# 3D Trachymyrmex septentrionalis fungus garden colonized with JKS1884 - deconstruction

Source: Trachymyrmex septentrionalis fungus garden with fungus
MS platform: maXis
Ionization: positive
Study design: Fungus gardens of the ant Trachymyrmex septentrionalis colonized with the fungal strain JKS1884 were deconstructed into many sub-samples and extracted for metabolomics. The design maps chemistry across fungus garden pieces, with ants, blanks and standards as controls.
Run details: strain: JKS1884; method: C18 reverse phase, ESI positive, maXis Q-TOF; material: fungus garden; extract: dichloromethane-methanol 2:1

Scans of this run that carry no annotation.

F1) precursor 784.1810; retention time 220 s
mz <- c(185.098, 740.193, 741.196, 784.180, 186.103, 555.091, 742.200, 681.120, 187.095, 126.029)
intensity <- c(100, 71, 28, 16, 10, 9, 9, 8, 5, 5)

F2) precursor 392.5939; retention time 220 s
mz <- c(185.099, 300.065, 126.027, 186.101, 258.047, 277.155, 217.048, 209.114)
intensity <- c(100, 18, 11, 9, 8, 5, 5, 4)

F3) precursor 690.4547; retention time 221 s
mz <- c(114.129, 402.274, 515.358, 289.190, 403.277, 516.360, 261.196, 290.194, 517.360, 357.218, 227.176, 272.163, 115.132, 690.460, 374.282, 210.148, 142.087, 404.276)
intensity <- c(100, 97, 94, 65, 28, 28, 23, 14, 9, 8, 8, 7, 7, 6, 5, 5, 4, 4)

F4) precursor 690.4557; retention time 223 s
mz <- c(114.128, 402.274, 515.358, 289.190, 516.360, 403.278, 261.195, 290.191, 227.174, 210.149, 115.132, 357.213, 272.164, 374.276, 262.199, 517.364, 690.455, 404.284)
intensity <- c(100, 100, 69, 60, 24, 23, 19, 9, 7, 7, 7, 6, 5, 5, 5, 4, 3, 3)

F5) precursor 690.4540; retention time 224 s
mz <- c(114.129, 515.359, 402.273, 289.190, 516.359, 261.195, 403.279, 290.195, 227.174, 210.149, 690.456, 262.198, 357.215, 517.363, 299.168, 374.281, 115.132, 404.285)
intensity <- c(100, 82, 80, 65, 30, 21, 21, 11, 9, 8, 8, 8, 8, 7, 6, 5, 5, 5)

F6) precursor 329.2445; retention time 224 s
mz <- c(114.130, 100.114, 115.132, 112.088, 327.188, 289.198, 102.094, 235.083, 202.110, 181.119, 233.170, 267.134, 203.114, 98.986, 115.051, 224.163, 216.122, 197.034)
intensity <- c(100, 22, 20, 14, 11, 9, 9, 9, 7, 7, 7, 7, 6, 6, 6, 6, 5, 5)

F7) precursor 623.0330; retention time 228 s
mz <- c(540.007, 623.033, 477.990, 558.018, 475.994, 393.971, 455.987, 415.973, 413.977, 541.010, 331.953, 351.961, 289.943, 457.983, 373.964, 353.956, 395.965, 269.937)
intensity <- c(100, 92, 41, 37, 23, 22, 21, 17, 14, 12, 11, 9, 8, 6, 5, 5, 5, 4)

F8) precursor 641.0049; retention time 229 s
mz <- c(602.022, 622.031, 639.050, 639.365, 638.284, 213.121, 492.277, 97.070, 384.219, 137.086, 518.011, 303.211, 493.293, 515.265, 603.049, 217.046, 284.178, 153.035)
intensity <- c(100, 18, 17, 14, 12, 12, 11, 11, 10, 10, 9, 9, 9, 9, 9, 9, 9, 9)

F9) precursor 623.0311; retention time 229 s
mz <- c(540.006, 623.033, 477.990, 558.019, 393.972, 475.995, 455.987, 413.978, 415.973, 541.010, 331.954, 351.961, 289.944, 457.985, 269.939, 478.988, 559.020, 373.966)
intensity <- c(100, 93, 38, 34, 24, 23, 20, 15, 15, 12, 11, 10, 7, 7, 5, 5, 5, 5)

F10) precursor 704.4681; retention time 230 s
mz <- c(402.274, 529.374, 114.128, 289.190, 403.279, 530.380, 261.197, 303.203, 224.164, 290.196, 531.382, 100.114, 115.133, 241.192, 286.174, 404.279, 371.233, 156.103)
intensity <- c(100, 98, 93, 56, 31, 25, 20, 14, 13, 10, 9, 8, 7, 6, 6, 6, 5, 4)

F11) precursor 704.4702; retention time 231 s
mz <- c(402.275, 114.129, 529.375, 289.191, 403.277, 530.378, 261.196, 303.203, 290.194, 224.164, 115.133, 531.383, 704.472, 241.191, 100.114, 374.277, 371.231, 286.176)
intensity <- c(100, 98, 85, 55, 27, 27, 19, 12, 10, 8, 8, 6, 6, 5, 5, 5, 5, 4)

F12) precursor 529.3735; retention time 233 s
mz <- c(114.128, 289.190, 178.061, 277.175, 261.193, 231.016, 277.141, 188.059, 205.054, 402.271, 177.066, 100.116, 179.067, 198.034, 335.238, 222.074, 217.063, 126.036)
intensity <- c(100, 38, 21, 17, 16, 15, 14, 11, 10, 10, 9, 9, 9, 9, 7, 6, 6, 6)

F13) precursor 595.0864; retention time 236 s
mz <- c(147.045, 287.055, 595.087, 288.065, 119.050, 553.069, 148.047, 568.086, 567.084, 289.060, 525.075, 554.072)
intensity <- c(100, 82, 45, 14, 9, 9, 7, 7, 6, 4, 4, 3)

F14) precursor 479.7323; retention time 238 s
mz <- c(159.112, 304.142, 188.070, 114.128, 120.082, 332.138, 110.073, 157.075, 156.077, 343.160, 160.115, 333.143, 431.215, 160.090, 185.072, 209.145, 344.141, 432.209)
intensity <- c(100, 26, 21, 18, 17, 17, 12, 10, 9, 8, 8, 8, 8, 8, 7, 7, 7, 7)

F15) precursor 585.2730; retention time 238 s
mz <- c(114.129, 213.124, 305.135, 374.242, 548.358, 303.118, 234.112, 549.356, 262.107, 115.130, 558.021, 175.119, 261.158, 214.123, 231.012, 402.247, 304.119, 233.167)
intensity <- c(100, 62, 30, 28, 28, 25, 18, 16, 15, 10, 9, 8, 8, 6, 5, 5, 5, 5)

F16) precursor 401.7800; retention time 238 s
mz <- c(114.129, 233.164, 374.242, 115.130, 288.200, 261.155, 175.121, 100.114, 271.174, 234.164, 185.096, 120.082, 142.089, 289.213, 239.132, 183.150, 193.100, 313.132)
intensity <- c(100, 22, 20, 14, 10, 8, 7, 7, 6, 5, 5, 5, 4, 4, 4, 3, 3, 3)

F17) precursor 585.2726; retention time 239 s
mz <- c(114.129, 213.123, 305.134, 234.114, 548.354, 262.107, 374.244, 115.131, 549.357, 233.162, 303.119, 558.019, 214.128, 583.352, 288.201, 175.116, 369.239, 289.196)
intensity <- c(100, 72, 65, 25, 21, 19, 14, 12, 12, 8, 8, 6, 6, 6, 6, 6, 6, 5)

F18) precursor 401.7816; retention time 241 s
mz <- c(114.129, 233.163, 374.242, 288.202, 120.083, 261.160, 115.134, 298.181, 399.204, 234.160, 354.093, 239.152, 289.140, 271.184, 353.087, 142.089, 173.095, 289.204)
intensity <- c(100, 23, 21, 19, 18, 12, 9, 8, 7, 6, 5, 5, 4, 4, 4, 4, 4, 4)

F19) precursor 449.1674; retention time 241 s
mz <- c(336.084, 114.128, 449.166, 337.087, 233.167, 374.243, 318.068, 268.091, 388.256, 161.134, 202.108, 217.121, 121.081, 291.133, 262.126, 123.120, 317.091, 117.113)
intensity <- c(100, 30, 28, 18, 12, 7, 7, 7, 7, 7, 6, 5, 5, 5, 4, 4, 4, 4)

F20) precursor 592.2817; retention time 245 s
mz <- c(114.129, 562.370, 388.259, 100.114, 563.378, 115.132, 233.166, 389.263, 175.122, 289.191, 302.222, 261.160, 231.014)
intensity <- c(100, 28, 15, 9, 8, 6, 5, 4, 4, 4, 3, 3, 3)

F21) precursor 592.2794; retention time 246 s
mz <- c(114.129, 562.374, 388.258, 100.115, 563.371, 115.133, 233.164, 261.158, 175.122, 389.266, 302.223, 231.018, 402.272, 185.107, 289.183)
intensity <- c(100, 26, 20, 12, 10, 7, 7, 6, 6, 6, 5, 4, 4, 4, 3)

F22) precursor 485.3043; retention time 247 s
mz <- c(114.129, 221.082, 374.243, 115.132, 245.117, 261.159, 233.161, 455.254, 288.205, 203.071, 233.008, 175.115, 217.119, 375.248, 289.191, 271.184, 281.137, 263.129)
intensity <- c(100, 23, 16, 9, 9, 9, 8, 7, 6, 6, 6, 6, 5, 5, 4, 4, 4, 4)

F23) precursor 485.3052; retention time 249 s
mz <- c(114.130, 221.079, 374.246, 115.134, 233.160, 375.255, 185.100, 175.122, 289.196, 203.068, 261.157, 288.204, 120.081, 245.120, 455.238, 402.284, 175.077, 205.116)
intensity <- c(100, 32, 20, 12, 7, 6, 6, 6, 6, 6, 6, 6, 5, 5, 5, 5, 4, 4)

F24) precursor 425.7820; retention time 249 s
mz <- c(114.128, 233.164, 322.183, 388.262, 100.114, 261.155, 120.082, 389.260, 300.062, 332.171, 175.125, 185.103, 302.221, 115.131, 128.107, 128.145, 156.102, 423.236)
intensity <- c(100, 25, 22, 21, 12, 11, 10, 10, 8, 8, 8, 7, 7, 7, 7, 7, 7, 6)

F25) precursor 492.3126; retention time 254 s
mz <- c(114.129, 221.081, 100.113, 388.257, 175.118, 233.165, 115.132, 455.246, 389.260, 203.071, 245.119, 302.218, 261.160, 217.120, 263.128, 185.101, 402.272, 222.082)
intensity <- c(100, 25, 16, 15, 9, 9, 8, 6, 6, 5, 5, 5, 4, 4, 4, 4, 4, 4)

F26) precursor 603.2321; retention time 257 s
mz <- c(287.124, 288.127, 339.164, 339.102, 303.116, 341.096, 259.132, 233.164, 340.099, 343.189, 221.077, 237.165, 201.127, 289.140, 359.115)
intensity <- c(100, 18, 12, 10, 7, 5, 5, 4, 4, 3, 3, 3, 3, 3, 3)

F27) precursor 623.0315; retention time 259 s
mz <- c(540.006, 623.032, 477.989, 558.015, 393.971, 475.993, 455.986, 413.976, 415.972, 331.953, 541.007, 351.960, 289.945, 457.984, 353.956, 291.938, 395.966, 478.989)
intensity <- c(100, 90, 36, 32, 23, 22, 20, 14, 12, 12, 11, 9, 7, 7, 5, 5, 5, 4)

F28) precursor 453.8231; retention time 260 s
mz <- c(201.160, 211.144, 183.151, 324.227, 185.167, 213.160, 409.279, 310.210, 298.212, 421.275, 395.263, 212.148, 184.150, 197.130, 104.105, 323.242, 215.177, 202.160)
intensity <- c(100, 94, 79, 76, 40, 28, 25, 22, 16, 13, 12, 12, 11, 9, 9, 9, 9, 8)

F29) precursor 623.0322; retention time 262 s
mz <- c(623.031, 540.005, 477.989, 558.016, 475.993, 393.970, 455.987, 413.976, 415.972, 331.954, 541.008, 351.959, 289.943, 457.984, 353.955, 291.936, 478.986, 559.019)
intensity <- c(100, 91, 36, 32, 20, 19, 19, 12, 12, 11, 10, 7, 5, 5, 4, 4, 4, 4)

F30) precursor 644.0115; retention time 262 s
mz <- c(353.228, 186.123, 270.159, 298.157, 644.013, 302.150, 304.117, 141.109, 411.231, 354.234, 602.022, 314.135, 127.091, 205.100, 351.212, 209.094, 300.073, 187.125)
intensity <- c(100, 35, 33, 26, 20, 20, 19, 18, 18, 14, 14, 13, 11, 10, 10, 10, 10, 9)

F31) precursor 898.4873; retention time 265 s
mz <- c(712.383, 411.240, 298.154, 302.149, 270.160, 713.389, 898.487, 486.211, 415.240, 412.235, 303.149, 714.390, 299.155, 785.408, 429.190, 441.197, 870.478, 277.180)
intensity <- c(100, 72, 62, 54, 43, 36, 27, 18, 17, 15, 13, 10, 9, 9, 9, 9, 8, 7)

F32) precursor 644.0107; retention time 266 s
mz <- c(114.130, 289.189, 402.275, 515.356, 602.024, 644.006, 261.198, 529.376, 516.366, 186.125, 403.280, 270.159, 357.220, 210.141, 302.150, 622.023, 271.148, 375.178)
intensity <- c(100, 67, 60, 44, 31, 30, 29, 16, 11, 10, 10, 7, 7, 7, 6, 6, 5, 5)

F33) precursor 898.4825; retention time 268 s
mz <- c(411.239, 712.382, 302.149, 298.151, 270.160, 713.384, 898.494, 415.229, 412.237, 486.214, 299.161, 785.400, 277.177, 441.194, 871.498, 324.225, 714.382, 544.266)
intensity <- c(100, 83, 58, 56, 47, 42, 26, 20, 19, 17, 15, 14, 10, 9, 9, 9, 8, 8)

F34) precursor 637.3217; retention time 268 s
mz <- c(268.096, 296.091, 409.177, 269.103, 297.095, 116.073, 602.018, 410.178)
intensity <- c(100, 80, 13, 12, 11, 7, 5, 4)

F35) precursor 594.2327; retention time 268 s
mz <- c(268.097, 221.082, 203.071, 245.115, 222.082, 217.121, 114.126, 263.130, 269.098, 201.163, 303.051, 158.117, 227.110, 171.115, 199.112, 207.145, 275.203, 235.134)
intensity <- c(100, 67, 31, 30, 20, 18, 15, 14, 13, 10, 8, 8, 8, 8, 8, 7, 7, 7)

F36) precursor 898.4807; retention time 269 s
mz <- c(712.378, 411.238, 302.150, 713.387, 270.159, 898.478, 298.156, 441.189, 412.239, 303.150, 415.235, 486.208, 714.389, 299.158, 757.401, 486.245, 344.140, 271.161)
intensity <- c(100, 82, 62, 56, 50, 35, 27, 26, 24, 20, 19, 18, 17, 15, 13, 12, 12, 11)

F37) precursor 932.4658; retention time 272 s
mz <- c(302.148, 746.372, 445.222, 747.379, 332.137, 304.147, 932.470, 446.225, 415.236, 748.372, 333.146, 441.189, 303.153, 904.479, 305.146, 760.356, 344.131, 486.236)
intensity <- c(100, 92, 83, 48, 47, 35, 29, 29, 20, 18, 17, 17, 16, 11, 8, 7, 7, 7)

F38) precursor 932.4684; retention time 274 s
mz <- c(302.147, 746.368, 445.222, 332.139, 747.361, 932.461, 446.230, 304.143, 333.144, 415.232, 303.151, 486.215, 441.187, 904.476, 748.385, 429.192, 791.392, 634.289)
intensity <- c(100, 98, 83, 57, 35, 34, 31, 25, 24, 21, 19, 14, 12, 11, 11, 9, 8, 8)

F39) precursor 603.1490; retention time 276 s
mz <- c(603.150, 302.079, 258.052, 559.120, 303.084, 515.096, 541.107, 560.130, 508.077, 284.068, 542.111, 585.133, 259.056, 470.065, 229.047, 557.108, 524.105, 429.052)
intensity <- c(100, 62, 46, 25, 14, 12, 12, 11, 10, 8, 7, 6, 6, 5, 5, 5, 5, 5)

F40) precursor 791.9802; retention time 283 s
mz <- c(114.129, 529.378, 302.149, 791.978, 402.274, 115.132, 713.388, 530.381, 712.374, 298.157, 557.285, 289.191, 411.234, 303.153, 295.134, 304.152, 412.249, 303.118)
intensity <- c(100, 56, 43, 28, 27, 22, 17, 17, 15, 12, 12, 11, 11, 9, 8, 8, 7, 7)

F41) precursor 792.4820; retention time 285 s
mz <- c(114.129, 529.376, 302.149, 402.275, 557.286, 712.379, 289.190, 403.282, 558.282, 115.129, 530.380, 713.376, 298.154, 539.253, 411.242, 270.150, 415.240, 261.199)
intensity <- c(100, 64, 41, 38, 28, 17, 16, 16, 15, 14, 14, 13, 10, 9, 9, 8, 8, 7)

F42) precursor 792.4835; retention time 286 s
mz <- c(114.128, 529.376, 402.276, 712.379, 302.150, 792.493, 303.152, 403.282, 411.243, 375.212, 713.401, 298.158, 231.014, 729.932, 530.375, 289.196, 143.101, 369.199)
intensity <- c(100, 33, 30, 20, 16, 13, 12, 11, 10, 9, 8, 8, 8, 7, 7, 7, 6, 6)

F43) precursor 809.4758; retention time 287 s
mz <- c(114.129, 529.378, 302.147, 402.278, 746.384, 746.357, 747.359, 445.222, 530.378, 261.200, 599.112, 303.156, 332.146, 289.187, 115.131, 245.112, 224.166, 748.372)
intensity <- c(100, 36, 28, 24, 20, 20, 19, 16, 12, 8, 7, 7, 7, 7, 6, 6, 6, 5)

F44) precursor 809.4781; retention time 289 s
mz <- c(114.129, 402.271, 515.362, 529.377, 302.147, 289.190, 115.131, 809.474, 746.376, 227.170, 403.281, 332.144, 263.130, 445.223, 748.370, 747.373, 530.374, 261.198)
intensity <- c(100, 52, 34, 30, 26, 16, 14, 12, 11, 8, 8, 8, 8, 7, 7, 7, 6, 6)

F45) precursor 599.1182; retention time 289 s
mz <- c(599.117, 300.060, 557.106, 258.051, 558.109, 515.091, 301.064, 259.053, 556.092, 516.088, 514.085, 302.074, 559.117, 539.097, 285.037)
intensity <- c(100, 83, 66, 43, 23, 16, 15, 6, 5, 5, 5, 4, 3, 3, 3)

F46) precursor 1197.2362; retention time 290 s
mz <- c(599.118, 600.123, 601.123)
intensity <- c(100, 44, 12)

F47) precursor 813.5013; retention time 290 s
mz <- c(114.129, 402.273, 289.190, 813.499, 515.352, 221.081, 227.177, 403.276, 525.312, 261.195, 263.126, 281.138, 516.367, 115.133, 245.117, 526.311, 412.232, 290.198)
intensity <- c(100, 45, 40, 27, 22, 16, 15, 12, 9, 9, 8, 8, 8, 6, 6, 5, 5, 5)

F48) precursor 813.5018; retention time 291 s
mz <- c(114.129, 402.275, 813.501, 289.191, 515.357, 221.078, 525.312, 281.138, 403.278, 516.359, 115.132, 412.231, 227.170, 261.193, 290.188, 263.126, 385.153, 228.179)
intensity <- c(100, 44, 24, 22, 22, 18, 14, 12, 10, 10, 10, 9, 8, 8, 6, 6, 5, 5)

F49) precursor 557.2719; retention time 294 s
mz <- c(557.271, 199.106, 277.140, 259.132, 197.133, 381.172, 221.088, 241.132, 115.090, 159.097, 367.255, 303.144, 394.090, 148.083, 144.091, 190.075, 129.069, 326.999)
intensity <- c(100, 13, 11, 11, 10, 9, 9, 8, 7, 7, 7, 7, 7, 7, 6, 6, 6, 6)

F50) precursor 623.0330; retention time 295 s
mz <- c(540.006, 623.033, 477.990, 558.017, 475.993, 393.970, 455.988, 415.973, 413.977, 331.953, 541.009, 351.959, 457.984, 289.942, 478.990, 373.963, 559.021, 287.947)
intensity <- c(100, 91, 40, 35, 23, 21, 20, 15, 15, 13, 12, 9, 7, 6, 5, 5, 5, 5)

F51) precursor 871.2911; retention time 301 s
mz <- c(337.152, 384.149, 338.155, 385.151, 447.131, 385.056, 339.158, 410.210, 311.013, 209.115, 450.203, 370.211, 336.127, 485.344, 623.037, 242.158, 198.117, 324.241)
intensity <- c(100, 31, 27, 9, 7, 5, 5, 4, 4, 4, 3, 3, 3, 3, 3, 3, 3, 3)

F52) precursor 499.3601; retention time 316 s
mz <- c(499.357, 437.357, 453.355, 497.294, 438.361, 145.105, 125.100, 211.142, 291.010, 114.130, 365.161, 301.145, 163.117, 273.141, 454.362, 279.216, 161.131, 229.053)
intensity <- c(100, 27, 23, 11, 11, 11, 10, 10, 9, 9, 8, 8, 8, 8, 8, 7, 7, 7)

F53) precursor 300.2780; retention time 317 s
mz <- c(140.145, 209.154, 282.313, 253.192, 255.214, 141.146, 256.134, 275.196, 235.166, 236.170, 145.101, 157.096, 262.172, 189.093, 198.216, 283.215, 199.163, 264.231)
intensity <- c(100, 22, 22, 11, 10, 10, 7, 7, 7, 6, 6, 6, 6, 6, 6, 6, 6, 6)

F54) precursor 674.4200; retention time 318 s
mz <- c(245.082, 201.094, 246.088, 186.070, 202.101, 247.080, 142.021)
intensity <- c(100, 15, 15, 8, 6, 5, 3)

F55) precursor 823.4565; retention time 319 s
mz <- c(370.198, 257.112, 455.248, 371.203, 284.160, 342.201, 456.251, 369.208, 258.117, 271.130, 102.057, 343.202, 185.089, 372.200, 128.071, 114.126, 256.120, 328.186)
intensity <- c(100, 96, 55, 24, 21, 15, 13, 8, 7, 6, 5, 5, 5, 5, 4, 4, 4, 3)

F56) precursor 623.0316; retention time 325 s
mz <- c(540.005, 623.032, 477.989, 558.016, 475.993, 393.970, 455.988, 413.977, 415.972, 331.954, 541.008, 351.959, 289.941, 333.949, 457.983, 478.988, 373.963, 353.956)
intensity <- c(100, 92, 40, 33, 25, 22, 19, 15, 14, 13, 12, 9, 6, 5, 5, 5, 5, 4)

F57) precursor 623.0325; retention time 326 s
mz <- c(540.006, 623.031, 477.988, 558.016, 475.992, 393.969, 455.987, 413.976, 415.971, 541.007, 331.953, 351.959, 289.943, 457.982, 559.020, 353.952, 290.926, 395.966)
intensity <- c(100, 97, 43, 35, 25, 22, 20, 16, 15, 13, 12, 9, 8, 6, 5, 5, 5, 5)

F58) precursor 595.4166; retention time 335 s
mz <- c(310.213, 197.130, 201.161, 395.268, 211.146, 311.217, 169.136, 271.131, 324.232, 337.274, 396.272, 227.139, 183.148, 272.140, 593.852, 409.284, 309.235, 257.119)
intensity <- c(100, 66, 47, 30, 22, 22, 17, 16, 16, 13, 12, 9, 9, 7, 6, 6, 6, 6)

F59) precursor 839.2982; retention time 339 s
mz <- c(431.144, 271.130, 337.156, 432.149, 469.268, 384.211, 433.140, 296.196, 470.269, 263.126, 355.199, 426.230, 341.183, 102.060, 245.125, 385.227, 381.248, 101.074)
intensity <- c(100, 29, 22, 20, 16, 15, 14, 13, 9, 8, 8, 8, 7, 7, 7, 6, 6, 6)

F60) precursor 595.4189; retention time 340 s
mz <- c(211.143, 324.226, 183.149, 310.208, 197.130, 187.145, 409.280, 325.227, 395.263, 212.147, 169.132, 410.277, 201.156, 311.214, 270.142, 381.277, 255.169, 184.151)
intensity <- c(100, 62, 38, 23, 18, 17, 17, 13, 8, 7, 7, 6, 6, 6, 6, 5, 4, 4)

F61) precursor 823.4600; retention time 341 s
mz <- c(370.196, 271.128, 257.114, 455.252, 384.212, 371.199, 369.213, 469.268, 342.203, 272.132, 284.155, 258.118, 268.162, 385.214, 456.254, 356.212, 470.275, 142.084)
intensity <- c(100, 100, 69, 54, 47, 21, 21, 20, 20, 13, 13, 13, 13, 12, 11, 9, 8, 6)

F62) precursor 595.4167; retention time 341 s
mz <- c(197.129, 310.212, 211.145, 169.134, 324.228, 201.160, 183.151, 395.268, 311.212, 353.164, 270.142, 409.278, 593.344, 187.143, 335.148, 325.239, 212.146, 593.845)
intensity <- c(100, 93, 57, 35, 34, 32, 27, 24, 16, 16, 8, 7, 7, 7, 7, 7, 6, 5)

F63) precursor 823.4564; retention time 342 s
mz <- c(370.196, 271.127, 455.248, 257.114, 284.158, 371.203, 384.211, 142.085, 272.133, 369.208, 456.254, 342.201, 258.115, 356.175, 469.262, 268.163, 385.220, 383.236)
intensity <- c(100, 92, 54, 39, 21, 18, 17, 16, 15, 11, 11, 10, 8, 8, 7, 7, 6, 6)

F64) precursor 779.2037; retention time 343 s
mz <- c(337.150, 338.154, 184.074, 342.165, 356.179, 775.510, 339.156, 401.096, 256.134)
intensity <- c(100, 16, 11, 5, 4, 4, 3, 3, 3)

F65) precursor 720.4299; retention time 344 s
mz <- c(257.113, 356.181, 370.196, 441.232, 455.249, 201.159, 631.413, 617.400, 369.213, 271.128, 442.237, 456.251, 258.117, 469.264, 632.419, 384.212, 342.200, 371.199)
intensity <- c(100, 66, 64, 58, 53, 51, 35, 30, 27, 26, 16, 16, 15, 15, 15, 14, 14, 14)

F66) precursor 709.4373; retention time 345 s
mz <- c(257.113, 369.213, 356.181, 370.198, 441.234, 455.249, 395.264, 201.160, 409.280, 284.160, 310.211, 324.226, 258.117, 357.185, 371.202, 442.236, 456.253, 342.201)
intensity <- c(100, 63, 58, 53, 42, 39, 32, 30, 27, 24, 22, 18, 14, 12, 11, 10, 9, 9)

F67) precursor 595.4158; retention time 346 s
mz <- c(310.212, 197.128, 211.146, 324.225, 183.150, 201.159, 169.134, 395.264, 311.215, 409.279, 198.130, 212.147, 396.269, 187.144, 367.274, 242.113, 593.347, 325.229)
intensity <- c(100, 74, 63, 38, 31, 28, 25, 25, 12, 12, 10, 10, 9, 8, 7, 6, 6, 6)

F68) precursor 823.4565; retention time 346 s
mz <- c(257.113, 256.129, 370.198, 369.212, 455.253, 454.268, 371.200, 258.114, 342.203, 456.255, 271.128, 284.159, 128.070, 384.211, 270.144, 341.215, 102.058, 268.163)
intensity <- c(100, 84, 79, 71, 43, 43, 23, 20, 18, 18, 18, 18, 16, 10, 10, 7, 7, 7)

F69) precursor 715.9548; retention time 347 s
mz <- c(369.213, 256.129, 454.265, 409.280, 324.227, 370.214, 284.159, 201.160, 355.197, 455.268, 271.128, 410.284, 692.436, 384.212, 440.249, 257.130, 341.218, 211.144)
intensity <- c(100, 77, 49, 38, 29, 22, 19, 16, 16, 12, 12, 11, 10, 10, 10, 10, 8, 8)

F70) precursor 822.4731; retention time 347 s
mz <- c(369.212, 256.129, 454.265, 257.113, 370.202, 455.252, 271.129, 341.217, 128.073, 284.160, 371.207, 456.251, 342.207, 384.214, 327.202, 356.184, 258.117, 101.074)
intensity <- c(100, 100, 48, 30, 28, 19, 10, 9, 9, 8, 8, 7, 7, 6, 5, 5, 4, 4)

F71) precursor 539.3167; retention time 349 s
mz <- c(256.129, 483.248, 355.196, 104.108, 257.131, 146.983, 128.072, 243.096, 101.072, 228.137, 337.271, 356.199, 200.139, 454.264, 327.204, 184.071, 484.248, 502.334)
intensity <- c(100, 48, 26, 18, 14, 13, 13, 13, 13, 10, 10, 8, 7, 6, 5, 5, 4, 4)

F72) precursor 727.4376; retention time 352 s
mz <- c(370.198, 455.249, 271.129, 631.414, 201.161, 257.114, 469.264, 384.213, 456.253, 632.418, 371.201, 369.214, 617.400, 342.201, 356.181, 272.131, 441.235, 618.401)
intensity <- c(100, 90, 75, 69, 46, 33, 30, 26, 23, 23, 19, 18, 17, 13, 11, 10, 9, 8)

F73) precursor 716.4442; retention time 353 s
mz <- c(257.113, 369.211, 370.196, 409.278, 356.179, 455.246, 441.230, 324.227, 284.160, 271.128, 201.159, 692.429, 410.282, 215.175, 384.210, 456.249, 371.199, 258.116)
intensity <- c(100, 79, 76, 70, 61, 59, 48, 42, 29, 23, 20, 18, 17, 17, 15, 15, 14, 14)

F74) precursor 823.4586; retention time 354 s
mz <- c(370.196, 257.112, 455.249, 371.199, 369.212, 342.201, 456.253, 284.160, 258.116, 128.071, 270.145, 266.149)
intensity <- c(100, 98, 65, 20, 20, 17, 16, 14, 12, 6, 4, 4)
